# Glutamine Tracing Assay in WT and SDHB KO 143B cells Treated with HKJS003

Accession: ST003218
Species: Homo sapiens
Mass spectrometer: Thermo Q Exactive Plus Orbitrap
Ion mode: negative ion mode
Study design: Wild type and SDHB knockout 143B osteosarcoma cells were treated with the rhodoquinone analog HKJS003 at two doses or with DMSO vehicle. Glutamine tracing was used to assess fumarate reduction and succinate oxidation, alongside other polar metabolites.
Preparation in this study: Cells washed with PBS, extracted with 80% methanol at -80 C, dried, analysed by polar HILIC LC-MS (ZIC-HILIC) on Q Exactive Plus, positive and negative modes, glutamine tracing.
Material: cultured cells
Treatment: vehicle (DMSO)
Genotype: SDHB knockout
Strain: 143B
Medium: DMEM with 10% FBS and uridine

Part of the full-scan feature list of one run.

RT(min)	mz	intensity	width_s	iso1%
8.58	172.051	8.1e4	9	-
8.58	213.078	7.9e4	11	-
8.58	201.089	7.6e4	6	-
8.58	252.100	7.5e4	6	-
8.58	244.084	7.1e4	6	-
8.58	257.116	6.4e4	7	-
8.58	637.141	5.3e4	10	-
8.58	329.030	5.2e4	7	-
8.58	74.992	5.0e4	9	-
8.58	153.091	4.9e4	6	-
8.58	286.061	3.7e5	10	10
8.58	624.192	2.4e5	10	-
8.58	637.285	1.6e5	14	66
8.58	623.194	1.6e5	11	-
8.58	624.267	1.6e5	14	38
8.58	651.301	1.0e5	11	-
8.58	276.096	7.5e4	13	-
8.58	644.168	7.3e4	11	-
8.58	638.152	5.6e4	9	-
8.58	269.116	5.1e4	6	-
8.60	153.065	2.4e5	7	-
8.60	288.066	2.0e5	11	-
8.60	132.047	1.7e5	6	-
8.60	137.986	8.0e4	6	-
8.60	304.061	7.9e4	11	-
8.61	309.069	3.3e5	10	-
8.61	640.161	2.6e5	11	-
8.61	641.158	2.6e5	13	44
8.61	613.161	2.0e5	10	64
8.61	645.176	1.1e5	10	-
8.61	636.142	1.0e5	13	-
8.61	646.284	1.0e5	16	53
8.61	275.099	1.0e5	12	-
8.61	343.083	8.7e4	11	-
8.61	609.254	8.4e4	11	-
8.61	617.170	7.9e4	9	-
8.61	652.299	7.8e4	12	59
8.63	278.103	4.0e5	13	-
8.63	131.083	4.0e5	10	-
8.63	618.178	3.3e5	10	-
8.63	334.072	2.0e5	17	-
8.63	623.270	1.8e5	12	-
8.63	143.045	1.7e5	10	-
8.63	635.143	1.4e5	10	-
8.63	625.189	1.2e5	11	41
8.63	294.080	1.1e5	11	-
8.63	254.078	1.1e5	14	-
8.63	622.186	1.1e5	9	-
8.63	127.075	1.1e5	25	-
8.63	225.099	1.0e5	13	-
8.63	291.084	8.9e4	9	-
8.63	259.095	8.5e4	18	-
8.63	155.107	7.9e4	17	-
8.63	77.773	7.6e4	8	-
8.63	331.069	7.5e4	14	-
8.63	228.099	6.1e4	10	-
8.63	227.165	6.0e4	4	-
8.63	78.023	5.5e4	7	-
8.63	327.190	5.4e4	6	-
8.63	619.176	4.1e5	10	42
8.63	618.253	2.0e5	13	50
8.63	633.270	1.0e5	13	-
8.63	338.067	9.1e4	13	-
8.63	604.237	9.0e4	12	-
8.63	616.170	8.6e4	11	-
8.63	344.080	6.5e4	11	-
8.63	639.151	5.0e4	13	-
8.65	333.076	3.1e5	17	-
8.65	152.534	3.1e5	13	-
8.65	155.541	2.2e5	10	-
8.65	155.042	2.0e5	13	-
8.65	117.055	1.0e5	13	-
8.65	610.252	5.8e4	13	-
8.65	306.095	3.2e5	12	-
8.65	260.092	5.9e4	7	-
8.65	662.142	5.8e4	13	-
8.67	306.092	2.2e5	11	-
8.67	311.108	2.0e5	13	-
8.67	273.086	2.0e5	10	-
8.67	96.976	1.9e5	25	-
8.67	293.083	1.7e5	10	-
8.67	97.110	1.4e5	7	-
8.67	123.044	1.2e5	17	-
8.67	335.075	9.3e4	10	-
8.67	306.116	8.7e4	6	-
8.67	306.048	8.3e4	4	-
8.67	605.238	7.3e4	9	-
8.68	521.133	2.7e5	7	43
8.68	527.147	1.8e5	10	28
8.70	104.055	3.1e5	7	-
8.70	526.150	3.0e5	6	-
8.70	146.035	2.7e5	7	-
8.70	325.115	2.2e5	10	-
8.70	257.240	1.1e5	20	-
8.70	100.003	1.0e5	21	-
8.70	200.094	9.9e4	6	-
8.70	115.050	8.4e4	10	-
8.70	423.031	6.9e4	11	-
8.70	253.084	6.8e4	10	-
8.70	281.116	6.0e4	6	-
8.70	279.100	6.0e4	6	-
8.70	310.064	5.7e4	9	-
8.70	325.102	5.5e4	10	-
8.70	285.110	4.9e4	7	-
8.72	173.043	3.5e5	14	-
8.72	137.039	3.0e5	4	-
8.72	110.984	2.8e5	11	-
8.72	212.094	1.6e5	6	-
8.72	160.043	1.4e5	11	-
8.72	241.084	1.2e5	8	-
8.72	169.051	1.2e5	11	-
8.72	97.110	1.1e5	8	-
8.72	124.039	9.3e4	14	-
8.72	307.115	7.9e4	11	-
8.72	127.014	7.8e4	8	-
8.72	252.100	7.7e4	4	-
8.72	389.098	7.2e4	4	-
8.72	269.116	7.2e4	4	-
8.72	266.116	6.2e4	6	-
8.72	227.069	6.1e4	3	-
8.72	251.096	6.0e4	4	-
8.72	319.088	5.2e4	8	-
8.72	388.101	5.9e4	7	-
8.72	360.050	5.5e4	10	-
8.74	321.095	2.4e5	7	-
8.74	135.055	2.3e5	31	-
8.74	135.067	1.9e5	14	-
8.74	190.073	1.7e5	6	-
8.74	131.070	1.2e5	18	-
8.74	324.105	1.2e5	10	-
8.74	242.105	1.1e5	6	-
8.74	248.080	1.0e5	7	-
8.74	320.098	9.8e4	11	-
8.74	489.298	8.2e4	6	-
8.74	511.124	6.9e4	4	-
8.74	323.109	6.9e4	7	-
8.74	257.116	6.7e4	4	-
8.74	359.052	6.5e4	6	-
8.74	288.085	5.6e4	4	-
8.74	231.088	5.5e4	3	-
8.74	327.191	5.2e4	4	-
8.75	326.112	2.8e5	12	-
8.75	468.130	1.4e5	13	-
8.77	115.015	1.7e5	10	-
8.77	213.017	1.5e5	7	-
8.77	269.249	1.3e5	13	-
8.77	327.109	1.1e5	11	-
8.77	361.047	7.1e4	8	-
8.77	494.160	6.4e4	11	-
8.77	234.100	5.7e4	4	-
8.77	231.099	5.4e4	4	-
8.77	328.116	5.0e4	4	-
8.77	244.141	5.0e4	4	-
8.77	324.122	5.0e4	3	-
8.77	222.078	5.0e4	4	-
8.77	362.150	4.9e4	4	-
8.77	397.115	1.5e5	8	-
8.77	489.143	7.5e4	14	26
8.77	322.091	7.0e4	10	-
8.79	329.112	3.3e5	7	-
8.79	118.032	3.2e5	20	-
8.79	119.029	1.8e5	18	-
8.79	142.050	1.7e5	38	-
8.79	195.032	1.4e5	21	-
8.79	267.072	8.7e4	11	-
8.81	151.049	1.7e5	21	-
8.81	117.074	1.1e5	43	-
8.81	119.072	7.4e4	6	-
8.84	149.046	3.9e5	20	-
8.84	187.062	3.5e5	18	-
8.84	135.030	2.3e5	20	-
8.84	210.078	2.3e5	26	-
8.84	116.024	2.2e5	9	-
8.84	203.093	2.1e5	4	-
8.84	228.089	2.0e5	10	-
8.84	196.062	1.9e5	18	-
8.84	174.066	1.9e5	10	-
8.84	119.060	1.8e5	9	-
8.84	142.040	1.6e5	17	-
8.84	107.037	1.5e5	14	-
8.84	330.109	1.5e5	8	11
8.84	332.123	1.4e5	7	-
8.84	191.093	1.4e5	9	-
8.84	204.089	1.3e5	13	-
8.84	239.105	1.3e5	5	-
8.84	333.119	1.1e5	7	-
8.84	232.084	1.0e5	7	-
8.84	148.062	9.6e4	10	-
8.84	180.077	8.2e4	9	-
8.84	134.053	8.2e4	6	-
8.84	197.082	8.1e4	8	-
8.84	245.055	8.0e4	8	-
8.84	256.084	7.2e4	4	-
8.84	357.108	7.0e4	4	-
8.84	162.030	6.9e4	6	-
8.84	103.998	6.8e4	23	-
8.84	267.100	6.6e4	7	-
8.84	356.111	6.5e4	7	-
8.84	273.111	5.9e4	4	-
8.84	245.079	5.4e4	4	-
8.84	297.111	5.0e4	4	-
8.84	222.100	5.0e4	4	-
8.84	241.121	4.9e4	4	-
8.86	154.027	2.8e5	14	-
8.86	137.035	2.3e5	13	-
8.86	183.067	1.8e5	11	-
8.86	162.078	1.5e5	23	-
8.86	158.035	1.4e5	16	-
8.86	211.073	1.3e5	21	-
8.86	117.009	1.2e5	13	-
8.86	218.104	1.2e5	52	-
8.86	115.015	1.1e5	20	-
8.86	126.030	9.4e4	20	-
8.86	238.109	4.9e4	10	-
8.89	427.126	3.7e5	10	-
8.89	91.043	3.5e5	11	-
8.89	220.032	2.2e5	9	-
8.89	357.155	2.1e5	9	11
8.89	243.075	1.6e5	11	-
8.89	411.131	1.3e5	9	8
8.89	118.013	1.2e5	9	-
8.89	217.083	9.6e4	13	-
8.89	138.979	7.7e4	7	-
8.89	315.097	7.3e4	7	-
8.89	319.110	6.9e4	9	-
8.89	97.028	6.5e4	9	-
8.89	343.091	1.8e5	17	21
8.89	445.092	7.1e4	10	-
8.91	548.192	3.5e5	10	19
8.91	89.042	3.4e5	13	-
8.91	90.039	2.5e5	13	-
8.91	365.125	1.6e5	7	11
8.91	96.971	1.3e5	10	-
8.91	226.048	1.3e5	11	-
8.91	210.971	6.2e4	9	-
8.91	594.197	5.0e4	10	22
8.93	90.046	4.0e5	11	-
8.93	216.089	2.5e5	30	-
8.93	230.068	1.6e5	10	-
8.93	98.973	1.4e5	14	-
8.93	156.056	1.4e5	21	-
8.93	237.089	1.4e5	5	-
8.93	170.046	1.3e5	17	-
8.93	242.080	1.2e5	13	-
8.93	200.057	1.2e5	17	-
8.93	138.047	1.1e5	9	-
8.93	199.062	1.1e5	20	-
8.93	139.044	1.0e5	10	-
8.93	155.035	1.0e5	9	-
8.93	306.052	9.1e4	11	-
8.93	240.089	8.5e4	6	-
8.93	123.992	8.3e4	13	-
8.93	203.057	8.3e4	9	-
8.93	119.034	7.0e4	36	-
8.93	320.107	6.5e4	9	-
8.93	244.084	6.3e4	4	-
8.93	227.105	6.2e4	4	-
8.93	273.111	6.2e4	4	-
8.93	231.088	5.9e4	4	-
8.93	102.018	5.7e4	9	-
8.93	221.067	5.4e4	9	-
8.93	301.053	5.2e4	16	-
8.93	231.100	5.2e4	7	-
8.96	449.108	5.8e4	13	-
8.96	731.257	5.8e4	6	-
8.96	244.046	5.7e4	7	-
8.96	354.073	5.4e4	9	-
8.96	111.044	5.1e4	10	-
8.96	270.111	4.9e4	4	-
8.98	96.972	9.8e4	7	-
8.98	111.008	7.5e4	6	-
8.98	112.998	6.1e4	10	-
9.00	191.019	2.1e5	20	-
9.00	272.054	1.8e5	6	-
9.00	229.012	1.0e5	7	-
9.00	233.078	7.2e4	6	-
9.00	269.089	6.6e4	6	-
9.00	213.149	6.1e4	16	-
9.00	165.018	6.1e4	7	-
9.00	252.110	5.4e4	6	-
9.00	158.081	5.3e4	10	-
9.00	172.957	5.1e4	7	-
9.03	175.024	3.9e5	11	-
9.03	137.035	3.0e5	23	-
9.03	138.066	2.9e5	17	-
9.03	161.082	2.1e5	9	-
9.03	158.046	2.0e5	27	-
9.03	259.023	1.9e5	10	-
9.03	96.055	1.7e5	26	-
9.03	190.017	1.5e5	17	-
9.03	164.082	1.5e5	11	-
9.03	110.043	1.5e5	14	-
9.03	174.078	1.4e5	14	-
9.03	119.060	1.2e5	11	-
9.03	155.035	1.2e5	9	-
9.03	428.016	1.1e5	10	-
9.03	159.030	9.7e4	7	-
9.03	162.030	9.4e4	10	-
9.03	169.051	9.0e4	6	-
9.03	84.019	8.9e4	9	-
9.03	135.019	8.6e4	9	-
9.03	108.032	8.0e4	9	-
9.03	172.051	7.7e4	11	-
9.03	972.208	7.5e4	9	-
9.03	177.041	7.3e4	10	-
9.03	123.030	7.2e4	9	-
9.03	119.072	7.0e4	10	-
9.03	180.077	6.2e4	7	-
9.03	427.021	6.3e4	13	-
9.03	430.010	5.0e4	9	-
9.05	129.018	3.6e5	7	17
9.05	429.013	1.6e5	9	-
9.05	191.093	1.3e5	9	-
9.05	165.077	1.1e5	9	-
9.05	811.122	9.1e4	6	-
9.05	187.097	8.8e4	17	-
9.05	104.024	8.2e4	10	-
9.05	187.073	6.0e4	6	-
9.07	131.083	3.8e5	13	-
9.07	789.142	2.8e5	17	31
9.07	393.095	1.0e5	9	-
9.10	94.003	1.9e5	10	-
9.10	103.021	1.1e5	10	-
9.10	101.018	8.5e4	66	-
9.10	227.068	4.9e4	9	-
9.12	118.022	2.5e5	10	-
9.12	192.017	2.4e5	11	-
9.12	151.042	2.1e5	14	-
9.12	117.068	1.2e5	85	-
9.12	99.008	9.9e4	30	-
9.12	94.992	6.8e4	14	-
9.12	264.946	5.2e4	10	-
9.12	74.031	5.2e4	6	-
9.12	421.064	5.1e4	7	-
9.13	656.076	7.8e4	14	-
9.13	606.570	6.3e4	4	-
9.15	76.038	3.3e5	11	-
9.15	323.029	2.8e5	12	-
9.15	158.925	1.3e5	13	-
9.15	107.052	1.1e5	14	-
9.15	232.010	7.3e4	14	-
9.15	817.111	5.4e4	7	-
9.15	132.048	5.3e4	9	-
9.15	314.042	1.6e5	12	-
9.15	322.045	6.3e4	10	-
9.17	563.069	2.1e5	11	24
9.17	120.028	1.5e5	10	-
9.17	755.075	1.4e5	11	-
9.17	151.520	1.2e5	11	-
9.17	809.154	8.2e4	7	-
9.17	606.548	8.0e4	9	-
9.17	169.123	5.5e4	6	-
9.17	99.044	5.4e4	9	-
9.17	103.047	4.9e4	10	-
9.17	494.048	2.5e5	11	18
9.17	605.592	1.2e5	6	-
9.17	304.036	1.0e5	10	25
9.19	606.155	1.3e5	14	-
9.19	613.141	1.2e5	11	-
9.19	612.080	1.2e5	15	-
9.19	384.985	1.0e5	11	-
9.19	706.001	1.0e5	11	-
9.19	806.998	9.8e4	7	-
9.19	272.957	7.4e4	13	-
9.19	173.118	7.1e4	24	-
9.20	684.052	2.5e5	15	33
9.20	282.039	1.2e5	14	-
9.20	605.966	8.5e4	16	-
9.20	606.199	8.3e4	5	-
9.20	644.030	7.2e4	19	-
9.22	131.083	3.7e5	109	-
9.22	377.034	1.3e5	4	-
9.22	155.107	7.4e4	47	-
9.22	113.060	7.4e4	39	-
9.22	509.198	1.7e5	11	-
9.22	273.038	1.1e5	20	-
9.22	615.138	1.1e5	11	25
9.22	632.070	1.1e5	14	33
9.22	372.070	5.7e4	9	-
9.22	604.059	5.5e4	13	-
9.24	495.183	3.1e5	9	23
9.24	146.045	2.4e5	17	-
9.24	258.038	2.4e5	13	-
9.24	76.003	1.9e5	4	-
9.24	94.003	1.8e5	4	-
9.24	140.046	1.5e5	4	-
9.24	205.072	1.3e5	6	-
9.24	177.041	1.3e5	23	-
9.24	776.073	9.6e4	9	-
9.24	127.075	9.1e4	47	-
9.24	180.077	6.9e4	7	-
9.24	158.081	5.8e4	20	-
9.24	180.066	5.8e4	16	-
9.24	120.069	5.5e4	10	-
9.24	231.100	5.1e4	6	-
9.25	481.167	3.3e5	10	27
9.25	467.151	1.1e5	10	31
9.25	227.104	5.1e4	3	-
9.25	630.062	5.0e4	19	-
9.27	203.069	1.6e5	24	-
